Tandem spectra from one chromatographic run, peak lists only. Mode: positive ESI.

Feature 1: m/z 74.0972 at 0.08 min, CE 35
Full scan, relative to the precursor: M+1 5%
(74.0972 999)
(74.0608 24)
(74.1139 21)

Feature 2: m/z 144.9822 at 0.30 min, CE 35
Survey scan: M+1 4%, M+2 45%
(121.9664 999)
(144.9821 98)
(62.9298 92)
(103.9558 33)

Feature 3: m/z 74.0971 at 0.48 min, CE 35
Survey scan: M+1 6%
(74.0972 999)
(68.6288 13)
(52.0324 12)

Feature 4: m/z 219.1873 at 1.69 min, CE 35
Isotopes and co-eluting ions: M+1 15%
(219.1874 999)
(219.0987 12)
(219.1447 8)
(219.2641 8)
(219.1504 8)
(219.2221 6)
(219.2335 5)

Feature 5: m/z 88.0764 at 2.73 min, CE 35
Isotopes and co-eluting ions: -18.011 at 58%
(72.0816 999)
(83.6712 133)
(81.6321 118)
(65.9858 118)
(85.9198 111)
(54.5801 110)
(58.5637 109)
(53.4129 108)
(54.7104 108)
(62.6402 99)

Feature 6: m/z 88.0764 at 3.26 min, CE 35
(72.0815 999)
(60.1434 156)
(70.5269 150)
(77.4148 142)
(73.1762 129)

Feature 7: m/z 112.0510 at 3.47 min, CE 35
(95.0609 999)
(112.0512 419)

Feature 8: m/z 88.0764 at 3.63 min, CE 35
(72.0815 999)
(61.5255 108)
(51.3362 99)

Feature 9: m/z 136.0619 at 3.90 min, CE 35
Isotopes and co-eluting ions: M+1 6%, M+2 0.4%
(136.0620 999)
(119.0357 11)

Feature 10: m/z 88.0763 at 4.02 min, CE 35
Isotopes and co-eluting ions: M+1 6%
(72.0815 999)
(53.0051 130)
(68.0987 130)
(63.6231 123)
(63.1231 123)

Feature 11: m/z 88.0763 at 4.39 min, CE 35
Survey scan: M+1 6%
(72.0816 999)
(75.8682 113)

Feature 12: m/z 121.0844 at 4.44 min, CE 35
(118.0352 999)
(100.0249 813)
(73.1767 124)
(55.7409 102)

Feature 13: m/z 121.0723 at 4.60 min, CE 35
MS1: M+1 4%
(61.0405 999)

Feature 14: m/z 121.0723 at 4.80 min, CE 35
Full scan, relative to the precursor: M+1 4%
(100.0247 999)
(118.0353 996)
(82.0146 175)
(89.0041 99)

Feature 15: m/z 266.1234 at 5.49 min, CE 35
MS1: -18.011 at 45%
(136.0620 999)
(122.0817 415)
(250.1069 212)
(237.1990 180)
(89.9501 176)
(174.8685 176)
(246.8893 173)

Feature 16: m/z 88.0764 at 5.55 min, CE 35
(72.0816 999)
(71.1304 153)
(52.3220 126)
(61.7564 117)

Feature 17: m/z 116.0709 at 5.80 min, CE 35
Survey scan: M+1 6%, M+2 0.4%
(70.0659 999)
(116.0710 446)

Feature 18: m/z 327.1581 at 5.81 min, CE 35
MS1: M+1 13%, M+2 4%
(212.0952 999)

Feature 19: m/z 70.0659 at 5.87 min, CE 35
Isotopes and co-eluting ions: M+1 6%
(70.0659 999)
(68.0503 18)

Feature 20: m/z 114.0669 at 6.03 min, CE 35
(114.0668 999)
(91.2856 613)
(77.1304 235)
(103.1747 228)
(103.4697 219)
(104.2301 193)
(63.3094 186)

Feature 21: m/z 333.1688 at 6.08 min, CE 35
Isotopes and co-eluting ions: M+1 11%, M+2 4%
(212.0953 999)

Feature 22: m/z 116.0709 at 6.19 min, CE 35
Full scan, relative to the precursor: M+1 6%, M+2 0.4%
(70.0659 999)
(116.0710 466)

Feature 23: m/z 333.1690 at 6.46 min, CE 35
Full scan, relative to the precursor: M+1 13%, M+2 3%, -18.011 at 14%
(212.0953 999)

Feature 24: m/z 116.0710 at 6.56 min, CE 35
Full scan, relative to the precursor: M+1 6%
(70.0659 999)
(116.0710 464)

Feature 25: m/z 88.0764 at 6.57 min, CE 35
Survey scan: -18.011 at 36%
(72.0815 999)
(56.6759 125)

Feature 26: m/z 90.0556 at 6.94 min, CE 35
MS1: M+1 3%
(90.0556 999)
(72.0815 437)
(75.1907 63)
(87.8299 57)
(56.7185 51)

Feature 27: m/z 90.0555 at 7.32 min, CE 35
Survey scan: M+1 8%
(90.0556 999)
(69.5044 54)

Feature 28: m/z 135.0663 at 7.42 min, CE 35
(119.1229 999)
(52.0907 939)
(54.1444 898)
(58.5791 801)
(54.9976 788)

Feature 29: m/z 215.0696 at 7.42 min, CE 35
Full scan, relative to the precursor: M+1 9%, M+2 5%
(90.0556 999)
(126.0223 217)
(90.0333 20)

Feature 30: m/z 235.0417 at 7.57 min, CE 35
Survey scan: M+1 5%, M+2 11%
(110.0275 999)
(92.0171 158)

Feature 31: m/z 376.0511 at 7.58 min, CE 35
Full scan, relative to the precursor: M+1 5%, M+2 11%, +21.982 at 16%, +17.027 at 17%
(126.0223 999)

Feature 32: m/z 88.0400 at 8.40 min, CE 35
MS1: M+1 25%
(72.0816 999)
(73.5570 160)
(73.7701 148)
(54.6750 145)
(66.3041 139)
(63.7228 129)
(51.0789 119)

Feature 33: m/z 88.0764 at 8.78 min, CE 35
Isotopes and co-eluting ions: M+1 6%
(72.0816 999)
(73.0656 436)
(54.2767 117)
(59.5367 111)

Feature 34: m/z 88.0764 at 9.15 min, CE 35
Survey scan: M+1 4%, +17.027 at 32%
(72.0814 999)
(73.0653 191)
(73.4879 139)
(63.5303 138)
(82.2888 133)
(71.4452 127)

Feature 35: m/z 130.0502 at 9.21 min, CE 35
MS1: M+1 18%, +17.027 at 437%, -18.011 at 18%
(86.0971 999)
(90.0556 541)
(86.0608 291)
(86.0513 162)

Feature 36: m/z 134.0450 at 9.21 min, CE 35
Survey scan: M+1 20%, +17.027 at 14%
(91.0556 999)
(68.6933 757)
(89.2816 755)
(58.6624 746)
(73.8866 720)
(55.8365 669)

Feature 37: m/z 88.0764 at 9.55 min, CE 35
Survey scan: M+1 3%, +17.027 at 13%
(72.0816 999)
(65.7179 178)
(78.2234 157)

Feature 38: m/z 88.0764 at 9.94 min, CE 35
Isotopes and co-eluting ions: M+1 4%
(72.0816 999)
(80.9975 195)
(71.9632 190)
(52.9883 136)

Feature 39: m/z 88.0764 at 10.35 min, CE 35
(72.0816 999)
(78.4355 179)
(70.0662 162)
(75.0907 144)
(62.4999 136)

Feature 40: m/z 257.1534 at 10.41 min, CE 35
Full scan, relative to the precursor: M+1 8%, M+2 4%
(212.0954 999)

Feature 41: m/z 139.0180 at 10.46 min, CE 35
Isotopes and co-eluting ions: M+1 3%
(56.9656 999)
(97.9923 173)
(116.0028 150)
(110.9739 90)

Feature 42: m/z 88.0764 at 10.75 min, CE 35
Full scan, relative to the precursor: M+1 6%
(72.0815 999)
(72.0782 168)
(83.8418 154)
(52.4413 140)

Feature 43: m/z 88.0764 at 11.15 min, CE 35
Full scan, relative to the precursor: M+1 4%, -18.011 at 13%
(72.0816 999)
(58.6191 224)
(58.4751 187)

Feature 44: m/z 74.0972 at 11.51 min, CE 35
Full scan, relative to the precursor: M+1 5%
(74.0972 999)
(74.0609 160)
(74.1154 12)

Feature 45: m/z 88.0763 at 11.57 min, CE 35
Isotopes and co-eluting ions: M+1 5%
(72.0815 999)
(75.3319 220)
(66.9093 218)
(80.2894 215)
(79.3072 206)
(69.2875 202)
(58.7162 198)

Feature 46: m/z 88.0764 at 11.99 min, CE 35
(72.0815 999)
(78.1175 218)
(74.3614 194)
(83.6312 191)
(78.5200 186)
(65.6749 184)
(57.5180 170)

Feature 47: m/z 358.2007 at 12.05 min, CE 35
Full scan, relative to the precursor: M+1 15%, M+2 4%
(212.0953 999)

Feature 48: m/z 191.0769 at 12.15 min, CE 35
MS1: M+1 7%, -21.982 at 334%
(191.0770 999)
(84.0814 396)
(130.0865 215)
(147.1134 47)
(128.0711 28)

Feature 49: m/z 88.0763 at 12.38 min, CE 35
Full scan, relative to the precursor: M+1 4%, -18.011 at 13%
(72.0816 999)
(54.8062 188)

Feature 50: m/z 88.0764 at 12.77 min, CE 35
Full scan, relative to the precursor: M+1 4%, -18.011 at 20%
(72.0819 999)
(78.3142 227)
(84.9674 223)
(65.8252 205)
(58.3908 202)

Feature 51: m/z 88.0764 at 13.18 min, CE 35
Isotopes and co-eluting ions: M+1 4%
(72.0815 999)
(72.0783 165)
(80.4894 165)
(70.8532 150)
(53.3929 129)

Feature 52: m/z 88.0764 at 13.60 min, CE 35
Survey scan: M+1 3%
(72.0815 999)
(50.9394 211)
(75.0858 173)
(74.8734 171)

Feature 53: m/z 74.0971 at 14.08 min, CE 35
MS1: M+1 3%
(74.0972 999)
(52.8324 11)

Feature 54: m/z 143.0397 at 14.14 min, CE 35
(120.0240 999)
(97.0082 159)
(98.0607 49)
(100.1131 45)
(124.9383 37)
(69.0704 27)
(94.9845 27)
(100.8943 25)

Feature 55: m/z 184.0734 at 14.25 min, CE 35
(184.0741 999)
(125.0005 235)
(164.9875 193)
(86.0971 192)

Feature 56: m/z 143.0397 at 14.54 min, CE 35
(120.0240 999)
(97.0081 178)
(102.0136 52)
(98.0604 47)
(143.0404 39)
(124.9381 39)

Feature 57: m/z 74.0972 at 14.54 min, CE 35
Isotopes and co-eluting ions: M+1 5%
(74.0972 999)
(63.8985 14)
(51.0704 14)
(53.1871 13)
(50.3614 13)

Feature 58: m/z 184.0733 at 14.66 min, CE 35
(184.0739 999)
(86.0972 526)
(97.0800 364)
(125.0004 338)
(121.9290 335)
(85.9683 320)
(56.9338 248)

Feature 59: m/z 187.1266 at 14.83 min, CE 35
(128.9538 999)
(88.0221 244)
(187.1276 142)
(83.0864 86)
(160.9661 69)
(62.9827 40)

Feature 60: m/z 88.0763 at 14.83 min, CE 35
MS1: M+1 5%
(88.0763 999)
(70.0658 159)

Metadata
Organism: Mus musculus
Instrument: Thermo Q Exactive Orbitrap
Genotype: Akita diabetic dam
Health: diabetic pregnancy (hyperglycemic)
Treatment: 13C-glucose infusion of dam for 3 hours
Material: fetal heart
Time: embryonic day 10
Project: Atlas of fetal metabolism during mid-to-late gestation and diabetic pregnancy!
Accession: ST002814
